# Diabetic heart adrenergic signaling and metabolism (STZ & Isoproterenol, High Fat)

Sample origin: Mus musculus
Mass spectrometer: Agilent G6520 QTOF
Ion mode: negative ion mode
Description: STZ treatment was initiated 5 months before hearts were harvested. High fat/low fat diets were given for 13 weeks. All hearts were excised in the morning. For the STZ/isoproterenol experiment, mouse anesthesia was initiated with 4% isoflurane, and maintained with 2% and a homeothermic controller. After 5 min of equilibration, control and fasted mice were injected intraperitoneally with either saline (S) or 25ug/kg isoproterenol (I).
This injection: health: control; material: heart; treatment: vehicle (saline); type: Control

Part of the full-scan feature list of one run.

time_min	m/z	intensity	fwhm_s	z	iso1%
1.73	136.929	8.9e2	16	-	-
1.75	141.009	2.9e3	17	-	-
1.75	195.801	1.7e3	17	-	-
1.75	872.518	1.6e3	8	1	44
1.75	874.500	1.2e3	17	1	64
1.75	199.794	9.5e2	17	-	-
1.75	813.494	9.3e2	11	-	-
1.76	197.798	1.8e3	20	-	-
1.76	355.099	1.4e3	19	-	-
1.78	162.829	9.3e2	16	-	-
1.78	357.097	9.1e2	7	-	-
1.80	263.103	9.3e2	5	-	-
1.81	521.254	1.5e3	35	-	-
1.81	136.883	9.7e2	10	-	-
1.81	704.469	9.1e2	7	-	-
1.83	493.201	2.0e3	10	-	-
1.83	600.491	2.0e3	14	-	-
1.83	675.453	1.8e3	10	1	53
1.83	547.278	1.3e3	7	-	-
1.85	680.549	2.8e3	10	1	51
1.85	467.194	1.8e3	7	-	-
1.85	601.495	1.4e3	11	-	-
1.85	518.277	1.3e3	7	-	-
1.85	491.220	1.3e3	12	-	-
1.85	519.242	1.2e3	13	-	-
1.86	458.220	1.5e3	16	-	-
1.86	601.310	1.2e3	17	-	-
1.86	585.187	1.1e3	14	-	-
1.86	693.947	1.0e3	32	-	-
1.86	669.559	8.6e2	20	-	-
1.86	623.303	8.1e2	13	-	-
1.88	655.538	4.2e3	13	-	-
1.88	507.238	3.5e3	18	-	-
1.88	508.241	2.9e3	18	-	-
1.88	494.303	2.7e3	18	1	51
1.88	702.476	1.9e3	11	-	-
1.88	539.216	1.6e3	12	-	-
1.88	455.203	1.6e3	9	-	-
1.88	976.536	1.3e3	15	1	65
1.88	663.284	9.1e2	13	-	-
1.90	504.290	4.0e3	20	-	-
1.90	606.307	2.3e3	11	1	37
1.90	585.331	2.1e3	17	1	40
1.90	441.121	1.8e3	16	-	-
1.90	514.217	1.8e3	15	-	-
1.90	1048.535	1.1e3	15	-	-
1.90	564.517	1.0e3	13	-	-
1.90	497.220	9.0e2	11	-	-
1.91	457.221	4.3e3	19	-	-
1.91	581.938	3.0e3	18	-	-
1.91	483.232	3.0e3	14	1	41
1.91	459.235	2.5e3	16	-	-
1.91	441.266	1.6e3	7	-	-
1.91	568.317	1.5e3	12	-	-
1.91	357.919	1.5e3	18	-	-
1.91	565.195	1.3e3	17	-	-
1.91	468.230	1.3e3	18	-	-
1.91	411.244	1.2e3	14	-	-
1.91	490.862	1.2e3	13	-	-
1.91	570.321	9.3e2	12	-	-
1.91	1049.551	8.6e2	9	-	-
1.91	561.195	8.0e2	8	-	-
1.93	629.506	4.1e3	15	1	37
1.93	584.337	3.8e3	16	-	-
1.93	583.342	2.7e3	19	-	-
1.93	157.114	2.4e3	14	-	-
1.93	419.270	2.2e3	14	1	38
1.93	506.302	2.1e3	21	-	-
1.93	289.128	1.6e3	21	-	-
1.93	315.084	1.5e3	18	-	-
1.93	560.306	1.4e3	25	-	-
1.93	603.941	1.3e3	37	-	-
1.93	503.202	1.3e3	7	-	-
1.93	545.290	1.2e3	25	-	-
1.93	699.492	1.2e3	15	-	-
1.93	588.249	1.1e3	16	-	-
1.93	282.917	9.8e2	6	-	-
1.93	700.513	9.5e2	19	-	-
1.93	1000.539	9.2e2	10	-	-
1.93	642.314	9.1e2	10	-	-
1.93	146.017	8.3e2	14	-	-
1.93	472.205	8.0e2	10	-	-
1.95	310.262	4.4e3	10	-	-
1.95	528.286	2.9e3	20	-	-
1.95	152.988	2.6e3	18	-	-
1.95	298.262	2.6e3	14	1	29
1.95	341.202	2.2e3	7	-	-
1.95	508.314	2.2e3	14	-	-
1.95	596.280	2.0e3	19	1	44
1.95	60.990	1.8e3	16	-	-
1.95	453.278	1.7e3	14	-	-
1.95	460.242	1.6e3	16	-	-
1.95	485.269	1.4e3	12	-	-
1.95	279.114	1.3e3	8	-	-
1.95	180.011	1.1e3	10	-	-
1.95	1169.600	9.4e2	15	-	-
1.95	251.188	9.3e2	8	-	-
1.95	320.889	8.2e2	8	-	-
1.96	239.227	3.9e3	14	-	-
1.96	438.240	3.4e3	19	-	-
1.96	551.310	2.9e3	8	-	-
1.96	644.570	2.4e3	15	1	47
1.96	657.538	2.3e3	14	-	-
1.96	495.206	2.1e3	19	-	-
1.96	550.292	2.0e3	19	-	-
1.96	683.563	1.9e3	14	-	-
1.96	574.294	1.8e3	19	-	-
1.96	553.190	1.7e3	21	-	-
1.96	511.198	1.6e3	17	-	-
1.96	892.576	1.6e3	17	1	61
1.96	318.891	1.4e3	15	-	-
1.96	590.282	1.1e3	16	-	-
1.96	652.543	1.1e3	5	-	-
1.96	501.269	1.1e3	8	-	-
1.96	514.287	1.1e3	11	-	-
1.96	399.254	9.7e2	12	-	-
1.96	509.326	9.6e2	14	-	-
1.96	146.073	8.7e2	9	-	-
1.96	60.014	8.5e2	15	-	-
1.96	377.243	8.3e2	6	-	-
1.98	341.199	2.7e3	15	1	29
1.98	541.343	2.7e3	14	-	-
1.98	539.336	2.6e3	12	-	-
1.98	529.287	2.3e3	10	-	-
1.98	446.177	2.2e3	17	-	-
1.98	428.857	2.1e3	15	-	-
1.98	326.293	2.1e3	14	-	-
1.98	332.254	1.8e3	17	-	-
1.98	533.289	1.7e3	14	-	-
1.98	471.290	1.7e3	9	1	44
1.98	430.854	1.6e3	13	-	-
1.98	297.239	1.5e3	9	-	-
1.98	547.290	1.4e3	16	-	-
1.98	455.293	1.3e3	5	-	-
1.98	170.020	1.3e3	13	-	-
1.98	367.224	1.3e3	11	-	-
1.98	469.250	1.1e3	7	-	-
1.98	515.266	1.1e3	6	-	-
1.98	316.894	1.1e3	15	-	-
1.98	116.900	9.6e2	11	-	-
1.98	225.165	9.3e2	11	-	-
1.98	492.857	8.7e2	9	-	-
2.00	277.204	4.2e3	15	1	25
2.00	304.223	3.9e3	15	-	-
2.00	322.261	3.3e3	15	-	-
2.00	473.203	2.8e3	18	1	35
2.00	287.149	2.5e3	22	-	-
2.00	600.302	1.9e3	8	-	-
2.00	343.214	1.8e3	12	-	-
2.00	459.296	1.7e3	6	-	-
2.00	479.172	1.4e3	11	-	-
2.00	333.263	1.4e3	11	-	-
2.00	323.268	1.4e3	12	-	-
2.00	464.833	1.4e3	14	-	-
2.00	426.860	1.3e3	10	-	-
2.00	421.270	1.1e3	10	-	-
2.00	279.039	9.4e2	9	-	-
2.00	793.274	9.2e2	11	-	-
2.00	597.399	8.1e2	9	-	-
2.01	307.249	4.1e3	17	-	-
2.01	144.038	3.7e3	26	-	-
2.01	242.166	2.3e3	18	-	-
2.01	168.058	2.3e3	17	-	-
2.01	324.276	2.0e3	14	-	-
2.01	817.604	2.0e3	18	-	-
2.01	295.239	1.9e3	11	-	-
2.01	213.116	1.7e3	20	-	-
2.01	265.100	1.6e3	15	-	-
2.01	441.275	1.6e3	4	-	-
2.01	600.215	1.6e3	8	-	-
2.01	241.201	1.5e3	6	-	-
2.01	818.596	1.3e3	15	-	-
2.01	313.295	1.1e3	14	-	-
2.01	192.058	1.1e3	17	-	-
2.01	793.288	9.8e2	13	-	-
2.01	442.125	9.1e2	14	-	-
2.01	240.229	9.0e2	10	-	-
2.03	629.487	3.7e3	5	-	-
2.03	406.143	3.5e3	15	1	43
2.03	253.081	2.4e3	12	-	-
2.03	207.062	2.0e3	17	-	-
2.03	269.233	1.9e3	15	-	-
2.03	632.573	1.5e3	14	1	46
2.03	265.242	1.3e3	13	-	-
2.03	621.578	1.1e3	9	-	-
2.03	751.515	9.0e2	8	-	-
2.05	123.005	2.4e3	16	-	-
2.05	112.045	1.7e3	19	-	-
2.05	672.540	1.7e3	16	-	-
2.05	263.105	1.6e3	14	-	-
2.05	359.105	1.4e3	16	-	-
2.05	559.309	1.2e3	14	-	-
2.05	113.052	8.0e2	9	-	-
2.06	660.239	2.3e3	21	1	47
2.06	163.053	2.2e3	15	-	-
2.06	134.041	1.4e3	16	-	-
2.06	601.210	9.6e2	14	-	-
2.08	599.213	3.1e3	12	-	-
2.08	211.073	2.3e3	12	-	-
2.08	343.301	1.1e3	11	-	-
